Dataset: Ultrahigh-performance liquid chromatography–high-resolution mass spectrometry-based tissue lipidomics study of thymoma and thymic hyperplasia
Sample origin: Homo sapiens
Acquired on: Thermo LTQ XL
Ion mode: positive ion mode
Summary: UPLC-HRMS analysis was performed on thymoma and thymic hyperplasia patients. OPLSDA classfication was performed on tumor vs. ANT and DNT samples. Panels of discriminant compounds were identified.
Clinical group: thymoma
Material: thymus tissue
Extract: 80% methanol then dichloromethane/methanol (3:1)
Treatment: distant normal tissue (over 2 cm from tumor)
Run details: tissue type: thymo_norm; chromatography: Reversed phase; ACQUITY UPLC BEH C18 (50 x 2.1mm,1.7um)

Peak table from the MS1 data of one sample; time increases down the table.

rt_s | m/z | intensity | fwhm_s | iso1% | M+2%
75 | 270.242 | 5.7e3 | 4 | - | -
75 | 710.569 | 5.7e3 | 4 | - | -
75 | 236.167 | 4.9e3 | 11 | - | -
75 | 441.251 | 4.2e3 | 6 | - | -
75 | 732.478 | 3.8e3 | 12 | - | -
75 | 438.239 | 3.7e3 | 6 | - | -
76 | 623.527 | 1.2e4 | 5 | - | -
76 | 488.392 | 1.0e4 | 31 | - | -
76 | 715.487 | 9.6e3 | 5 | - | -
76 | 647.500 | 8.7e3 | 5 | - | -
76 | 198.697 | 7.8e3 | 15 | - | -
76 | 320.234 | 4.2e3 | 6 | - | -
76 | 664.416 | 3.6e3 | 6 | - | -
76 | 272.222 | 3.6e3 | 18 | - | -
76 | 1052.764 | 3.4e3 | 4 | - | -
77 | 917.783 | 3.9e4 | 6 | 56 | 16
77 | 196.805 | 1.0e4 | 14 | - | -
77 | 805.539 | 6.0e3 | 8 | - | -
77 | 1008.736 | 5.6e3 | 8 | - | -
77 | 619.612 | 5.3e3 | 10 | - | -
77 | 408.366 | 5.2e3 | 10 | - | -
77 | 158.117 | 4.8e3 | 5 | - | -
77 | 648.420 | 4.7e3 | 10 | - | -
77 | 704.498 | 3.9e3 | 5 | - | -
77 | 530.190 | 3.4e3 | 11 | - | -
77 | 846.557 | 3.4e3 | 7 | - | -
78 | 585.531 | 3.0e4 | 7 | 29 | -
78 | 682.517 | 2.1e4 | 8 | 39 | -
78 | 696.506 | 9.0e3 | 8 | - | -
78 | 116.081 | 7.2e3 | 22 | - | -
78 | 491.372 | 6.4e3 | 5 | - | -
78 | 964.710 | 6.1e3 | 4 | 45 | -
78 | 988.770 | 3.7e3 | 5 | - | -
78 | 1038.704 | 3.2e3 | 8 | - | -
79 | 353.265 | 5.7e4 | 5 | 12 | -
79 | 437.192 | 2.2e4 | 9 | 18 | -
79 | 634.535 | 2.1e4 | 4 | 35 | -
79 | 105.042 | 1.8e4 | 6 | - | -
79 | 966.787 | 1.4e4 | 5 | 64 | 25
79 | 685.574 | 1.3e4 | 6 | - | -
79 | 688.451 | 9.8e3 | 6 | 46 | -
79 | 340.393 | 8.2e3 | 6 | - | -
79 | 453.165 | 6.7e3 | 7 | - | -
79 | 534.353 | 6.2e3 | 10 | 40 | -
79 | 282.291 | 6.0e3 | 6 | - | -
79 | 1198.022 | 5.9e3 | 5 | - | -
79 | 612.553 | 5.7e3 | 5 | - | -
79 | 916.753 | 5.6e3 | 4 | 61 | 57
79 | 313.273 | 5.0e3 | 9 | - | -
79 | 469.359 | 4.8e3 | 6 | - | -
79 | 146.164 | 4.5e3 | 11 | - | -
79 | 1050.740 | 3.6e3 | 5 | 78 | -
79 | 965.920 | 3.6e3 | 10 | - | -
79 | 122.080 | 3.4e3 | 13 | - | -
79 | 294.278 | 3.1e3 | 8 | - | -
80 | 686.572 | 4.5e4 | 6 | 43 | -
80 | 685.517 | 4.2e4 | 6 | 32 | 7
80 | 707.500 | 3.9e4 | 5 | 39 | -
80 | 690.530 | 3.4e4 | 5 | - | -
80 | 401.246 | 3.1e4 | 7 | 19 | -
80 | 386.325 | 2.4e4 | 6 | 14 | -
80 | 461.303 | 1.5e4 | 7 | 25 | -
80 | 846.545 | 1.0e4 | 25 | - | -
80 | 745.510 | 9.5e3 | 6 | - | -
80 | 196.803 | 9.3e3 | 6 | - | -
80 | 424.281 | 8.5e3 | 9 | - | -
80 | 830.551 | 7.9e3 | 8 | 43 | -
80 | 664.452 | 7.4e3 | 7 | - | -
80 | 706.504 | 7.2e3 | 5 | - | -
80 | 453.297 | 6.4e3 | 7 | - | -
80 | 173.132 | 6.2e3 | 11 | - | -
80 | 331.283 | 5.8e3 | 6 | - | -
80 | 769.468 | 5.6e3 | 5 | - | -
80 | 430.199 | 5.6e3 | 9 | - | -
80 | 828.537 | 5.5e3 | 11 | 67 | -
80 | 667.594 | 5.1e3 | 10 | - | -
80 | 447.252 | 5.1e3 | 6 | - | -
80 | 580.359 | 5.0e3 | 11 | - | -
80 | 198.700 | 4.7e3 | 7 | - | -
80 | 683.538 | 4.6e3 | 4 | - | -
80 | 626.409 | 4.4e3 | 6 | - | -
80 | 813.500 | 4.1e3 | 5 | - | -
80 | 709.535 | 3.8e3 | 4 | - | -
80 | 770.492 | 3.6e3 | 5 | - | -
80 | 652.416 | 3.3e3 | 19 | - | -
80 | 753.506 | 3.3e3 | 4 | - | -
80 | 802.520 | 3.2e3 | 8 | - | -
80 | 635.479 | 3.1e3 | 4 | - | -
81 | 348.310 | 2.9e4 | 6 | 18 | -
81 | 415.235 | 2.1e4 | 7 | 13 | -
81 | 392.286 | 1.9e4 | 33 | - | -
81 | 406.327 | 9.9e3 | 8 | 31 | -
81 | 353.246 | 6.1e3 | 5 | - | -
81 | 483.222 | 5.2e3 | 6 | - | -
81 | 920.683 | 4.8e3 | 5 | - | -
81 | 227.164 | 4.8e3 | 11 | - | -
81 | 1072.709 | 4.3e3 | 27 | - | -
81 | 1022.709 | 3.9e3 | 11 | - | -
81 | 714.471 | 3.6e3 | 4 | - | -
81 | 1040.728 | 3.5e3 | 6 | - | -
81 | 1039.712 | 3.1e3 | 8 | - | -
82 | 354.254 | 1.8e4 | 6 | - | -
82 | 906.567 | 8.2e3 | 25 | 54 | -
82 | 876.658 | 7.7e3 | 6 | 53 | -
82 | 296.294 | 6.2e3 | 8 | - | -
82 | 146.081 | 3.3e3 | 29 | - | -
83 | 714.602 | 1.6e4 | 5 | 50 | -
83 | 488.371 | 4.7e3 | 5 | - | -
83 | 872.561 | 3.5e3 | 16 | - | -
84 | 713.606 | 4.2e3 | 6 | - | -
84 | 835.585 | 4.0e3 | 8 | - | -
84 | 476.373 | 3.8e3 | 21 | - | -
84 | 300.201 | 3.3e3 | 25 | - | -
84 | 428.326 | 3.3e3 | 7 | - | -
85 | 832.631 | 7.5e3 | 7 | 56 | -
85 | 430.406 | 5.2e3 | 11 | - | -
85 | 218.211 | 4.7e3 | 19 | - | -
85 | 786.524 | 3.8e3 | 8 | - | -
86 | 788.606 | 8.8e3 | 7 | 42 | -
86 | 920.543 | 5.7e3 | 15 | 51 | -
87 | 678.468 | 3.2e4 | 8 | 31 | 7
87 | 628.192 | 7.5e3 | 7 | 57 | -
87 | 196.806 | 5.4e3 | 4 | - | -
87 | 792.058 | 4.6e3 | 7 | - | -
87 | 813.571 | 4.0e3 | 7 | 79 | -
87 | 425.303 | 3.3e3 | 6 | - | -
88 | 558.434 | 2.2e4 | 6 | 24 | -
88 | 429.403 | 2.1e4 | 24 | - | -
88 | 113.107 | 2.0e4 | 13 | - | -
88 | 744.579 | 9.0e3 | 8 | 36 | -
88 | 656.223 | 4.0e3 | 5 | - | -
88 | 888.555 | 3.5e3 | 38 | - | -
88 | 510.390 | 3.4e3 | 6 | - | -
89 | 426.465 | 6.2e3 | 6 | - | -
89 | 890.572 | 4.0e3 | 24 | - | -
91 | 769.544 | 7.1e3 | 6 | 96 | -
91 | 904.550 | 6.5e3 | 15 | - | -
91 | 823.549 | 4.0e3 | 11 | - | -
92 | 747.530 | 8.4e3 | 8 | 86 | -
92 | 466.327 | 8.4e3 | 8 | 22 | -
92 | 852.594 | 6.6e3 | 10 | 44 | -
92 | 205.074 | 4.9e3 | 55 | - | -
93 | 700.554 | 8.6e3 | 8 | 43 | -
93 | 130.122 | 3.6e3 | 16 | - | -
93 | 158.081 | 3.4e3 | 10 | - | -
94 | 836.598 | 1.8e4 | 10 | 46 | 19
94 | 725.518 | 1.0e4 | 8 | 82 | -
94 | 1024.726 | 4.2e3 | 26 | 57 | -
95 | 552.423 | 9.6e3 | 9 | 22 | -
95 | 542.138 | 3.8e3 | 9 | 29 | -
95 | 524.427 | 3.2e3 | 5 | - | -
96 | 656.528 | 1.0e4 | 6 | 23 | -
96 | 158.117 | 6.6e3 | 36 | - | -
96 | 240.180 | 6.0e3 | 21 | - | -
96 | 544.136 | 4.7e3 | 8 | - | -
96 | 833.570 | 3.8e3 | 23 | - | -
96 | 146.173 | 3.3e3 | 22 | - | -
97 | 703.505 | 1.3e4 | 8 | 82 | -
97 | 294.981 | 3.2e3 | 20 | - | -
98 | 806.552 | 5.1e4 | 13 | 39 | -
98 | 125.986 | 2.5e4 | 18 | - | -
98 | 612.502 | 8.4e3 | 7 | 37 | -
98 | 874.577 | 4.8e3 | 63 | - | -
99 | 681.492 | 2.1e4 | 8 | 63 | -
100 | 115.122 | 2.9e4 | 28 | - | -
100 | 659.479 | 2.5e4 | 7 | 65 | -
100 | 212.149 | 1.1e4 | 242 | - | -
100 | 134.986 | 5.0e3 | 23 | - | -
100 | 218.138 | 4.8e3 | 24 | - | -
100 | 259.966 | 3.8e3 | 35 | - | -
100 | 834.583 | 3.7e3 | 16 | - | -
101 | 123.055 | 5.5e4 | 71 | - | -
101 | 150.112 | 5.8e3 | 21 | - | -
101 | 638.971 | 3.2e3 | 7 | - | -
103 | 324.216 | 2.6e4 | 20 | 13 | -
103 | 637.466 | 2.4e4 | 7 | 60 | -
103 | 832.566 | 8.7e3 | 37 | - | -
103 | 568.475 | 8.0e3 | 7 | 24 | -
104 | 470.361 | 2.5e4 | 6 | 26 | -
104 | 788.541 | 2.3e4 | 11 | 37 | -
104 | 425.303 | 1.5e4 | 8 | 25 | -
104 | 486.392 | 6.4e3 | 7 | 25 | -
104 | 450.377 | 5.0e3 | 8 | - | -
104 | 152.070 | 3.9e3 | 30 | - | -
104 | 500.465 | 3.5e3 | 7 | - | -
105 | 790.558 | 5.7e4 | 11 | 33 | 8
105 | 850.577 | 6.5e3 | 9 | 54 | -
105 | 540.423 | 5.3e3 | 8 | - | -
105 | 329.352 | 4.4e3 | 11 | - | -
105 | 565.565 | 4.1e3 | 6 | - | -
105 | 441.334 | 3.5e3 | 7 | - | -
106 | 186.043 | 6.5e4 | 131 | - | -
106 | 125.986 | 2.4e4 | 78 | - | -
106 | 615.453 | 2.2e4 | 9 | 62 | -
106 | 541.426 | 3.1e3 | 5 | - | -
107 | 447.324 | 8.1e3 | 7 | 24 | -
107 | 524.450 | 5.9e3 | 8 | - | -
107 | 368.246 | 4.3e3 | 7 | - | -
107 | 512.392 | 3.7e3 | 8 | - | -
108 | 301.321 | 1.2e4 | 7 | 15 | -
